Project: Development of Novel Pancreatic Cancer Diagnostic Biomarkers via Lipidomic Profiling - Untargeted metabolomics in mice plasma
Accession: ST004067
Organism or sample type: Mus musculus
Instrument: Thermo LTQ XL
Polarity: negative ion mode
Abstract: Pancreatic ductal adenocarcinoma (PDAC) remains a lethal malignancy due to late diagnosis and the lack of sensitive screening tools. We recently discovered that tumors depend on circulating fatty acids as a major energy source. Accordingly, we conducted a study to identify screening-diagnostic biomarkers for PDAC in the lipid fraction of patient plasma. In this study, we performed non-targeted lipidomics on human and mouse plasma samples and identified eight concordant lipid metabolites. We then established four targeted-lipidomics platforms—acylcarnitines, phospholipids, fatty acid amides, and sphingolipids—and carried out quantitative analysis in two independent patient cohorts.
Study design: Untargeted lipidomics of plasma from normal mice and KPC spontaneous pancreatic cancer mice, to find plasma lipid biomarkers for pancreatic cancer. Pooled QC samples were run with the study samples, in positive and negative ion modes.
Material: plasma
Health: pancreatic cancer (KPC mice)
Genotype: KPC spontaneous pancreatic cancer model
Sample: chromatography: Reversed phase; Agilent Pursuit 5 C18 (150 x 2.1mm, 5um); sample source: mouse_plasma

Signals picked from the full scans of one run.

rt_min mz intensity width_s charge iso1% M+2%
0.32 238.9 2.7e4 18 - - -
1.02 160.8 7.8e5 5 - - -
1.02 164.8 2.6e5 5 - - -
1.02 154.9 1.3e5 5 - - -
1.08 268.8 4.2e5 5 - - -
1.08 124.0 3.0e5 11 - - -
1.08 266.8 2.6e5 2 - - -
1.08 150.9 2.5e5 3 - - -
1.08 270.8 2.5e5 3 - - -
1.08 152.9 2.4e5 3 - - -
1.09 215.0 1.5e6 8 - - -
1.09 217.0 4.9e5 7 - - -
1.09 269.1 3.1e5 9 - - -
1.09 210.8 1.9e5 3 - - -
1.10 94.9 4.2e5 8 - - -
1.10 92.9 2.5e5 7 - - -
1.10 276.8 1.9e5 3 - - -
1.11 278.8 2.4e5 4 - - -
1.11 218.9 1.8e5 3 - - -
1.11 220.9 1.6e5 2 - - -
1.12 249.1 1.1e6 4 - - -
1.12 286.9 2.2e5 5 - - -
1.12 288.9 2.0e5 4 - - -
1.16 179.1 5.8e5 11 - - -
1.17 296.9 2.9e5 13 - - -
1.17 228.9 2.9e5 14 - - -
1.17 113.0 2.3e5 10 - - -
1.18 101.0 2.3e5 10 - - -
1.18 230.9 1.8e5 12 - - -
1.18 119.0 1.7e5 8 - - -
1.19 103.0 8.8e5 15 - - -
1.19 89.0 2.2e5 11 - - -
1.21 105.0 3.1e5 14 - - -
1.22 238.9 5.1e5 11 - - -
1.22 170.9 2.1e5 10 - - -
1.22 250.1 1.8e5 4 - - -
1.22 161.0 1.8e5 5 - - -
1.22 182.0 1.7e5 3 - - -
1.24 113.0 1.5e6 10 - - -
1.24 306.9 3.2e5 10 - - -
1.24 316.9 2.3e5 7 - - -
1.27 157.0 1.1e6 10 - - -
1.27 181.0 2.8e5 9 - - -
1.27 240.9 1.5e5 3 - - -
1.28 201.0 3.1e5 8 - - -
1.28 293.0 1.7e5 2 - - -
1.29 147.0 5.7e5 15 - - -
1.29 149.0 1.9e5 5 - - -
1.31 286.9 2.2e5 4 - - -
1.31 288.9 2.0e5 3 - - -
1.32 420.2 3.1e5 4 - - -
1.32 410.2 2.8e5 4 - - -
1.32 278.8 2.3e5 3 - - -
1.33 92.9 2.4e5 10 - - -
1.33 182.0 2.2e5 2 - - -
1.33 276.8 1.7e5 2 - - -
1.35 249.1 3.3e6 3 1 12 -
1.35 114.1 2.7e6 3 - - -
1.36 172.0 3.3e5 4 - - -
1.36 307.0 2.0e5 2 - - -
1.37 223.1 3.7e5 3 - - -
1.38 268.8 4.5e5 7 - - -
1.38 189.1 4.3e5 4 - - -
1.38 266.8 2.9e5 7 - - -
1.38 270.8 2.7e5 7 - - -
1.38 152.9 2.6e5 12 - - -
1.38 150.9 2.6e5 12 - - -
1.38 210.8 1.9e5 6 - - -
1.39 162.8 1.2e6 48 - - -
1.39 164.8 3.9e5 47 - - -
1.41 160.8 1.3e6 48 - - -
1.44 283.1 2.9e5 5 - - -
1.46 148.0 1.6e5 2 - - -
1.47 173.1 6.2e5 6 - - -
1.47 338.1 3.2e5 7 - - -
1.47 174.0 2.2e5 5 - - -
1.48 251.1 1.3e6 6 1 13 -
1.48 217.1 9.7e5 7 - - -
1.48 116.1 5.2e5 7 - - -
1.49 309.0 1.9e5 3 - - -
1.58 117.0 2.7e5 18 - - -
1.59 265.1 3.5e6 7 1 11 -
1.59 231.1 1.8e6 8 1 14 -
1.59 130.1 1.4e6 8 - - -
1.59 187.1 1.0e6 7 - - -
1.59 299.1 9.9e5 7 - - -
1.59 164.1 6.9e5 8 - - -
1.59 188.0 4.2e5 8 - - -
1.59 323.1 3.7e5 7 - - -
1.60 221.1 3.1e5 8 - - -
1.69 152.9 1.4e5 29 - - -
1.74 410.2 1.5e6 10 1 22 -
1.74 154.9 1.6e5 34 - - -
1.74 150.9 1.5e5 27 - - -
1.74 92.9 1.1e5 30 - - -
1.75 420.2 9.0e5 9 1 22 -
1.75 374.2 6.7e5 9 1 22 -
1.75 412.2 5.0e5 9 - - -
1.76 156.9 1.0e5 31 - - -
1.81 297.2 1.8e5 14 - - -
1.88 158.9 7.7e4 10 - - -
1.90 173.0 4.4e4 5 - - -
1.93 270.8 4.9e4 5 - - -
2.00 236.1 1.5e5 5 - - -
2.00 197.8 6.3e4 14 - - -
2.04 293.2 1.0e6 9 1 18 -
2.04 236.1 2.0e5 6 - - -
2.04 221.2 1.6e5 9 - - -
2.04 351.1 9.0e4 6 - - -
2.04 158.9 8.5e4 48 - - -
2.05 191.1 1.2e5 9 - - -
2.05 329.2 7.0e4 4 - - -
2.08 239.1 6.8e4 4 - - -
2.14 233.9 1.7e5 32 - - -
2.14 207.1 6.4e4 4 - - -
2.18 390.2 2.5e5 9 - - -
2.24 235.2 1.8e5 11 - - -
2.29 164.9 1.5e5 74 - - -
2.29 166.9 4.5e4 36 - - -
2.41 219.8 2.4e5 31 - - -
2.41 221.8 1.7e5 30 - - -
2.53 173.0 3.6e4 18 - - -
2.54 208.1 3.6e4 3 - - -
2.57 265.1 1.2e5 22 - - -
2.61 313.2 3.8e4 5 - - -
2.64 233.1 1.3e5 4 - - -
2.69 297.2 3.8e5 24 1 16 -
2.69 233.2 1.9e5 5 - - -
2.70 103.0 1.2e5 62 - - -
2.70 105.0 4.3e4 42 - - -
2.70 205.0 3.7e4 19 - - -
2.70 238.9 3.4e4 14 - - -
2.70 189.0 3.1e4 12 - - -
2.73 215.0 6.0e4 52 - - -
2.77 309.2 3.7e4 9 - - -
2.83 307.2 3.7e4 3 - - -
2.84 239.2 2.4e5 8 1 15 -
2.88 311.2 1.5e6 17 1 17 4
2.89 369.1 7.1e4 14 - - -
2.91 175.0 1.8e5 84 - - -
2.91 379.2 9.2e4 14 - - -
2.91 228.2 5.2e4 4 - - -
2.92 242.9 3.6e4 23 - - -
2.93 181.0 4.0e4 24 - - -
3.04 393.2 8.9e4 4 - - -
3.05 377.2 3.1e5 7 - - -
3.05 198.1 2.5e5 6 - - -
3.07 242.2 3.0e5 7 - - -
3.11 325.2 2.3e6 12 1 19 -
3.11 427.3 7.6e5 6 1 23 -
3.11 449.3 3.4e5 6 - - -
3.11 459.3 3.3e5 7 - - -
3.11 293.2 2.8e5 8 - - -
3.11 429.3 2.4e5 6 - - -
3.11 169.0 1.4e5 109 - - -
3.12 391.3 8.5e6 6 1 26 3
3.12 214.2 3.3e5 6 - - -
3.12 240.2 3.2e5 6 - - -
3.18 103.0 9.5e4 29 - - -
3.21 241.2 2.7e5 6 1 20 -
3.23 250.1 3.6e5 6 1 15 -
3.30 407.2 1.8e5 10 - - -
3.30 397.2 7.2e4 5 - - -
3.30 337.2 6.7e4 5 - - -
3.30 249.0 5.0e4 7 - - -
3.30 181.0 4.8e4 7 - - -
3.33 339.2 2.6e6 10 1 20 4
3.35 256.2 1.9e5 6 - - -
3.35 277.2 1.3e5 5 - - -
3.36 391.2 2.1e5 6 - - -
3.36 212.2 1.2e5 6 - - -
3.37 267.2 1.9e5 6 - - -
3.37 297.2 7.5e4 17 - - -
3.40 319.2 8.3e4 3 - - -
3.41 417.2 1.8e5 10 - - -
3.41 659.3 1.4e5 7 - - -
3.41 433.2 8.9e4 2 - - -
3.42 321.2 1.1e6 8 1 18 -
3.42 635.3 1.7e5 7 - - -
3.45 611.3 2.0e5 8 - - -
3.45 489.3 9.5e4 8 - - -
3.49 485.3 1.6e5 7 - - -
3.50 243.2 9.5e4 7 - - -
3.52 249.0 6.4e4 14 - - -
3.53 113.0 2.8e5 64 - - -
3.53 173.0 5.2e4 7 - - -
3.54 512.3 1.2e5 5 - - -
3.55 473.3 3.9e5 5 1 29 -
3.55 586.3 6.5e4 2 - - -
3.56 489.3 7.0e4 2 - - -
3.58 587.3 2.3e5 5 - - -
3.58 452.3 8.8e4 4 - - -
3.58 589.5 8.0e4 2 - - -
3.59 562.3 8.9e4 4 - - -
3.62 405.2 1.3e5 5 - - -
3.63 270.2 1.1e5 4 - - -
3.64 349.2 6.6e4 2 - - -
3.65 293.2 9.4e4 3 - - -
3.65 613.3 9.0e4 4 - - -
3.65 257.2 7.7e4 16 - - -
3.67 538.3 3.3e5 5 1 26 -
3.69 613.3 1.2e5 4 - - -
3.69 435.2 9.5e4 2 - - -
3.70 269.2 1.4e5 5 - - -
3.72 525.3 1.1e5 2 - - -
3.72 115.3 6.9e4 3 - - -
3.73 303.2 2.1e5 6 - - -
3.73 327.2 1.9e5 5 - - -
3.73 504.3 1.1e5 5 - - -
3.73 566.3 9.3e4 3 - - -
3.73 250.1 8.6e4 12 - - -
3.74 501.3 1.2e5 3 - - -
3.74 554.3 9.7e4 3 - - -
3.76 279.2 2.7e5 5 - - -
3.77 476.3 4.9e5 4 1 25 -
3.77 249.1 1.3e5 3 - - -
3.78 270.2 1.5e5 4 - - -
3.78 405.2 1.5e5 4 - - -
3.79 271.2 9.0e4 23 - - -
3.80 612.3 5.3e5 4 1 32 -
3.81 588.3 1.0e6 6 1 30 -
3.82 524.3 4.7e5 4 1 30 -
3.82 215.0 9.3e4 41 - - -
3.84 500.3 6.2e5 4 1 26 -
3.86 295.2 2.1e5 4 - - -
3.86 504.3 1.9e5 6 - - -
3.87 564.3 2.8e6 5 1 29 5
3.87 419.2 6.4e5 4 1 24 -
3.88 476.3 6.2e5 4 1 23 -
3.88 284.2 5.9e5 4 1 16 -
3.88 240.2 3.2e5 5 - - -
3.89 615.3 2.6e5 4 1 34 -
3.89 554.3 1.3e5 5 - - -
3.89 415.2 7.6e4 6 - - -
3.91 590.3 2.4e5 3 - - -
3.91 215.0 7.6e4 8 - - -
3.94 169.0 8.9e4 9 - - -
3.94 542.3 7.4e4 3 - - -
3.95 333.2 1.5e5 3 - - -
3.95 608.3 6.0e4 3 - - -
3.98 113.0 1.7e5 8 - - -
3.98 257.2 5.8e4 4 - - -
3.99 363.2 1.1e5 4 - - -
3.99 191.0 7.2e4 2 - - -
4.01 590.3 2.4e5 4 - - -
4.02 566.3 5.0e5 3 1 29 -
4.03 319.2 8.0e4 2 - - -
4.04 250.1 8.1e4 6 - - -
4.06 335.2 5.5e5 4 - - -
4.06 478.3 1.5e5 3 - - -
4.07 540.3 4.8e6 6 1 28 5
4.07 480.3 4.2e5 6 - - -
4.08 377.3 7.4e5 4 1 22 -
4.08 511.3 3.3e5 5 - - -
4.08 376.3 3.2e5 5 - - -
4.09 452.3 2.6e6 4 1 22 -
4.09 255.2 3.9e5 5 - - -
4.09 417.2 3.2e5 5 - - -
4.09 254.2 1.8e5 4 - - -
4.10 298.2 2.8e5 4 - - -
4.11 299.3 4.4e5 9 - - -
4.11 285.2 3.0e5 6 - - -
4.11 530.3 1.7e5 6 - - -
4.11 325.3 1.4e5 3 - - -
4.14 297.2 3.1e5 5 - - -
4.16 566.3 1.8e6 5 1 27 -
4.16 506.3 1.2e5 3 - - -
4.17 173.0 1.7e5 4 - - -
4.17 281.2 1.4e5 3 - - -
4.18 478.3 8.2e5 4 1 25 -
4.19 604.5 1.2e5 2 - - -
4.21 465.3 4.8e6 8 1 30 4
4.21 271.2 8.3e5 4 1 18 -
4.22 377.3 3.5e5 4 - - -
4.24 433.3 9.9e5 4 1 27 -
4.24 298.2 9.8e5 4 - - -
4.24 533.3 1.2e5 3 - - -
4.26 493.4 1.5e5 4 - - -
4.27 479.3 1.7e5 12 - - -
4.28 349.2 1.2e5 2 - - -
4.30 592.4 1.1e5 3 - - -
4.32 447.3 3.1e6 5 1 27 4
4.32 312.3 2.7e6 5 1 19 -
4.32 268.2 1.3e6 5 1 18 -
4.32 554.3 2.9e5 5 - - -
4.32 297.2 9.5e4 4 - - -
4.37 526.3 1.8e5 3 - - -
4.40 327.2 3.7e6 3 1 23 -
4.40 283.2 3.0e5 4 - - -
4.40 395.2 2.1e5 4 - - -
4.41 411.2 1.8e5 3 - - -
4.42 313.3 3.3e5 15 - - -
4.42 745.6 2.5e5 7 1 52 -
4.43 191.0 7.1e5 4 - - -
4.43 669.6 3.8e5 8 1 41 -
4.44 303.2 1.0e6 3 - - -
4.44 659.5 1.8e5 5 - - -
4.46 285.2 1.3e5 3 - - -
4.47 363.2 6.9e5 6 - - -
4.47 113.0 3.7e5 10 - - -
4.48 349.3 6.9e5 4 - - -
4.50 327.3 3.4e5 12 - - -
4.51 347.3 1.1e6 4 1 23 -
4.51 363.2 4.5e6 4 1 22 -
4.51 299.3 3.9e5 4 - - -
4.52 279.2 1.6e6 4 1 19 -
4.52 389.2 2.7e5 4 - - -
4.53 282.2 3.3e5 9 - - -
4.54 461.3 7.4e5 4 1 28 -
4.54 326.3 6.3e5 4 - - -
4.54 405.3 3.0e5 3 - - -
4.55 480.3 1.5e6 4 1 24 -
4.55 283.3 2.0e5 4 - - -
4.56 568.4 1.4e6 9 1 30 -
4.56 374.2 6.8e5 8 - - -
4.58 389.3 1.4e5 3 - - -
4.59 205.0 3.2e5 4 - - -
4.59 173.0 2.0e5 6 - - -
4.62 594.4 1.4e5 3 - - -
4.63 330.2 1.5e5 3 - - -
4.66 329.2 6.1e5 4 - - -
4.69 461.3 4.5e6 4 1 28 4
4.69 326.3 4.2e6 4 1 20 -
4.69 309.2 1.3e5 4 - - -
4.70 299.3 3.4e5 5 - - -
4.73 113.0 3.1e5 7 - - -
4.74 459.3 3.0e5 3 - - -
4.75 377.3 5.2e5 4 - - -
4.75 255.2 4.5e5 4 - - -
4.76 339.2 2.3e5 2 - - -
4.77 340.3 1.6e7 5 1 22 2
4.77 296.3 7.6e6 5 1 19 -
4.77 431.3 4.3e5 4 - - -
4.79 475.3 1.9e7 5 1 30 4
4.82 404.3 5.6e5 6 - - -
4.83 539.3 4.3e5 6 - - -
4.83 355.3 3.5e5 7 - - -
4.84 857.5 1.1e6 5 1 49 -
4.84 115.3 3.7e5 11 - - -
4.84 325.2 2.6e5 3 - - -
4.85 465.3 1.5e6 5 1 29 -
4.85 883.5 5.8e5 5 1 52 -
4.85 833.5 4.2e5 5 - - -
4.85 145.9 3.3e5 10 - - -
4.85 327.3 2.7e5 14 - - -
4.85 77.2 2.6e5 7 - - -
4.85 311.2 2.5e5 5 - - -
4.85 281.2 4.6e5 5 - - -
4.88 341.3 3.8e5 5 - - -
4.88 355.3 3.4e5 10 - - -
4.89 191.0 5.6e5 3 - - -
4.89 369.3 2.8e5 9 - - -
4.90 383.4 2.1e5 5 - - -
4.92 173.0 1.5e5 2 - - -
4.97 375.3 1.1e6 4 - - -
4.97 413.3 3.7e5 4 - - -
4.98 411.3 9.9e5 5 - - -
4.99 391.3 8.0e6 5 1 25 4
4.99 309.2 5.4e5 5 - - -
4.99 431.3 3.3e5 3 - - -
4.99 377.3 1.9e6 4 1 22 -
4.99 427.3 5.7e5 4 - - -
5.00 489.3 2.3e6 3 1 29 -
5.00 354.3 1.4e6 4 1 24 -
5.00 310.3 7.0e5 4 - - -
5.00 379.3 6.6e5 4 - - -
5.00 897.5 4.2e5 5 - - -
5.00 370.3 3.1e5 3 - - -
5.04 402.3 2.6e5 4 - - -
5.04 873.5 2.5e5 5 - - -
5.04 421.3 1.7e5 2 - - -
5.08 417.3 2.1e5 2 - - -
5.10 849.5 2.5e5 5 1 48 -
5.10 899.5 1.7e5 5 - - -
5.10 325.2 9.2e4 2 - - -
5.13 146.0 1.4e5 5 - - -
5.13 885.5 1.3e6 8 1 49 -
5.13 466.3 1.9e5 8 - - -
5.17 875.5 1.4e5 3 - - -
5.18 354.3 2.4e6 4 1 24 -
5.19 489.3 2.9e6 4 1 32 -
5.20 115.3 4.0e5 10 - - -
5.20 145.9 3.4e5 16 - - -
5.20 93.4 2.5e5 19 - - -
5.20 77.2 2.2e5 23 - - -
5.22 77.2 2.6e5 21 - - -
5.22 337.3 2.3e5 11 - - -
5.26 459.3 1.9e5 4 - - -
5.26 106.0 1.3e5 2 - - -
5.27 503.3 1.3e7 5 1 32 4
5.27 368.3 8.9e6 6 1 25 3
5.27 324.3 4.0e6 6 1 22 -
5.31 857.5 2.2e5 3 - - -
5.32 402.3 4.4e5 3 - - -
5.34 465.3 5.2e5 6 - - -
5.34 115.3 3.1e5 14 - - -
5.35 367.2 3.8e5 2 - - -
5.35 311.2 1.8e5 3 - - -
5.37 393.3 4.5e5 3 - - -
5.37 353.3 3.4e5 4 - - -
